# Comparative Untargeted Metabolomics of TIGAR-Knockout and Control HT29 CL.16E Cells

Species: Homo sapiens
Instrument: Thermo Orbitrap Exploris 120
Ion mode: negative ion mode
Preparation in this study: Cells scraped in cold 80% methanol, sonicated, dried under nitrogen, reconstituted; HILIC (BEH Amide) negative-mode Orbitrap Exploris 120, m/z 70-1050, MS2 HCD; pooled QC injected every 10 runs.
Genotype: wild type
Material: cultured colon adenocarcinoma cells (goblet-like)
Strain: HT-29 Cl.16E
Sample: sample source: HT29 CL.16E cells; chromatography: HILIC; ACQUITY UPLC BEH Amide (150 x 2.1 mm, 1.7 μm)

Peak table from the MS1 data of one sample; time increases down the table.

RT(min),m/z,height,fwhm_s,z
5.73,194.900,7.5e5,11,-
5.73,512.823,2.7e6,6,1
5.73,184.986,2.1e6,4,1
5.73,102.056,1.4e6,10,-
5.73,466.002,5.4e5,4,1
5.73,545.968,4.9e5,4,-
5.74,414.846,3.4e6,8,-
5.74,191.020,1.7e6,2,-
5.74,178.884,2.2e6,8,-
5.74,197.895,1.5e6,5,1
5.74,135.945,1.2e6,2,-
5.74,96.960,5.5e6,2,-
5.74,198.918,1.5e6,9,-
5.75,154.975,5.6e6,5,-
5.75,114.056,7.4e5,31,-
5.75,136.965,1.0e6,8,-
5.75,292.947,8.2e5,3,-
5.75,576.027,6.1e5,4,-
5.75,258.038,6.0e5,4,-
5.76,422.087,2.4e6,3,1
5.76,164.955,2.5e6,2,-
5.76,352.967,2.1e6,4,1
5.76,112.961,1.7e6,2,-
5.76,534.805,5.4e5,7,-
5.76,594.038,5.4e5,3,-
5.77,474.813,6.9e5,6,-
5.77,436.827,5.1e5,6,-
5.78,191.020,2.0e6,2,-
5.78,581.134,1.3e6,5,1
5.79,233.957,1.6e6,4,-
5.79,154.027,1.8e6,2,-
5.79,112.961,1.8e6,2,-
5.79,76.970,6.0e6,5,-
5.79,138.980,1.0e6,6,-
5.80,194.906,1.2e6,3,-
5.80,164.955,2.5e6,3,-
5.80,135.945,2.0e6,3,-
5.80,154.027,1.8e6,2,-
5.81,399.924,9.2e5,6,-
5.81,519.052,7.3e5,2,-
5.81,370.978,6.6e5,2,-
5.81,166.975,5.2e5,11,-
5.81,478.922,5.2e5,2,-
5.81,356.999,5.2e6,2,1
5.81,158.925,4.1e6,3,-
5.81,138.980,1.7e6,3,-
5.81,398.955,9.6e5,3,-
5.81,168.991,9.5e5,3,-
5.81,199.001,9.0e5,3,-
5.81,137.941,8.6e5,8,-
5.81,416.966,7.5e5,3,-
5.81,415.004,7.3e5,3,-
5.81,388.944,6.9e5,3,-
5.82,277.033,2.2e6,2,1
5.82,112.961,1.8e6,1,-
5.82,278.981,9.0e5,4,-
5.82,222.062,8.4e5,3,-
5.82,257.007,6.2e5,4,-
5.82,424.989,5.9e5,4,-
5.82,275.017,5.5e5,4,-
5.82,534.568,5.1e5,3,2
5.82,314.880,2.3e6,12,-
5.82,296.870,1.9e6,11,-
5.82,87.009,1.8e6,3,-
5.82,300.979,8.4e5,2,-
5.82,117.019,7.5e5,3,-
5.82,221.012,6.3e5,3,-
5.82,319.044,5.9e5,3,-
5.82,99.009,5.2e5,3,-
5.82,610.085,5.1e5,16,-
5.83,229.012,6.0e5,4,-
5.83,294.908,5.6e5,9,-
5.83,577.011,2.1e6,2,1
5.83,214.942,8.0e5,5,-
5.83,595.022,7.6e5,3,1
5.83,338.916,7.0e5,5,-
5.83,101.024,5.6e5,9,-
5.83,237.902,4.8e5,5,-
5.83,309.040,4.8e5,9,-
5.83,274.872,1.2e6,11,-
5.83,480.972,1.1e6,2,-
5.83,299.015,1.1e6,3,-
5.83,339.199,1.0e6,9,1
5.83,225.099,1.0e6,3,-
5.83,325.184,7.7e5,8,1
5.84,154.975,5.7e6,4,-
5.84,305.045,3.5e6,79,-
5.84,609.082,2.3e6,10,-
5.84,112.961,1.8e6,3,-
5.84,500.972,1.7e6,3,1
5.84,306.040,1.2e6,20,-
5.84,295.913,1.2e6,4,-
5.84,542.928,9.2e5,3,-
5.84,325.924,6.3e5,4,-
5.84,323.029,5.7e5,2,-
5.85,485.972,1.6e6,4,1
5.85,380.015,8.4e5,3,-
5.86,415.145,1.6e6,3,1
5.86,173.009,1.3e6,2,-
5.86,306.999,9.8e5,4,-
5.86,513.122,9.7e5,3,1
5.87,580.031,4.9e5,4,1
5.87,194.906,1.7e6,1,-
5.87,643.117,7.8e5,4,-
5.88,394.846,1.1e6,11,-
5.88,197.895,8.4e5,4,-
5.88,173.009,1.9e6,2,-
5.89,183.967,1.6e6,8,-
5.89,441.033,7.7e5,4,-
5.89,652.171,6.4e5,3,1
5.89,164.955,2.8e6,8,-
5.89,129.019,1.1e6,5,-
5.89,439.086,1.1e6,5,-
5.90,154.947,7.2e5,11,-
5.90,158.925,1.4e6,1,-
5.91,535.084,1.4e6,4,2
5.91,312.942,6.7e5,5,-
5.91,218.947,2.8e6,3,-
5.91,173.009,2.3e6,3,1
5.91,308.978,1.4e6,3,-
5.91,95.980,9.4e5,18,-
5.91,374.846,8.1e5,11,1
5.92,194.906,2.5e6,4,-
5.92,211.001,1.5e6,3,-
5.92,840.045,1.7e6,2,1
5.92,620.020,9.8e5,2,1
5.92,272.883,5.2e5,6,-
5.92,480.982,3.1e6,2,1
5.92,112.961,1.9e6,2,-
5.92,349.054,6.3e5,3,-
5.92,116.929,5.2e5,8,-
5.93,309.507,1.3e6,2,-
5.93,179.056,2.1e6,1,-
5.93,194.906,1.9e6,1,-
5.94,154.975,2.1e6,2,-
5.94,85.029,9.0e5,13,-
5.94,502.951,7.7e5,3,1
5.94,312.891,7.2e5,9,-
5.94,280.104,5.4e5,5,-
5.94,174.947,3.3e6,2,-
5.94,234.914,3.0e6,16,-
5.94,192.023,2.7e6,4,-
5.94,112.961,1.8e6,1,-
5.94,129.019,1.1e6,4,-
5.94,154.947,9.5e5,3,-
5.94,334.126,8.8e5,5,-
5.96,179.056,1.9e6,1,-
5.96,252.924,7.5e5,14,-
5.96,96.977,7.5e5,16,-
5.96,489.993,6.6e5,3,-
5.96,610.113,5.6e5,4,-
5.96,333.029,2.3e6,3,2
5.96,765.041,1.3e6,3,1
5.96,114.958,7.3e5,84,-
5.96,361.996,5.8e5,3,-
5.96,74.119,5.0e5,3,-
5.97,306.077,2.2e6,3,1
5.97,112.961,2.0e6,2,-
5.97,338.049,1.8e6,3,1
5.97,304.061,3.9e6,4,-
5.97,272.089,3.5e6,3,1
5.97,671.056,1.1e6,3,-
5.97,334.026,1.1e6,3,2
5.97,128.035,9.7e5,4,-
5.97,296.063,7.2e5,3,-
5.97,709.122,4.9e6,4,1
5.97,633.127,3.6e6,3,1
5.97,306.067,2.7e6,3,2
5.97,154.975,1.6e6,1,-
5.97,731.104,1.2e6,4,1
5.97,88.040,1.1e6,14,-
5.97,649.101,7.5e5,3,1
5.97,254.078,5.7e5,3,-
5.97,232.925,5.0e5,4,-
5.98,174.947,3.5e6,3,-
5.98,172.958,1.1e6,9,-
5.98,154.947,1.1e6,3,-
5.98,179.056,1.6e6,9,-
5.98,294.881,6.2e5,9,-
5.99,164.955,2.6e6,3,-
5.99,402.010,2.5e6,3,1
5.99,154.975,1.9e6,2,-
5.99,95.980,1.1e6,7,-
5.99,232.952,5.2e5,16,-
6.00,296.870,9.8e5,4,-
6.00,236.903,3.0e6,5,-
6.00,569.551,2.7e6,3,2
6.00,254.913,2.3e6,5,-
6.00,314.880,1.3e6,4,-
6.00,334.880,7.0e5,4,-
6.01,618.540,8.6e5,2,2
6.01,158.925,5.4e5,4,-
6.01,562.906,6.6e5,4,-
6.02,723.912,2.0e6,4,1
6.02,518.475,5.2e5,3,-
6.02,545.968,5.9e6,4,1
6.02,576.946,2.8e6,3,2
6.02,565.955,7.3e5,3,-
6.02,823.049,6.8e5,2,2
6.02,830.444,6.0e5,2,2
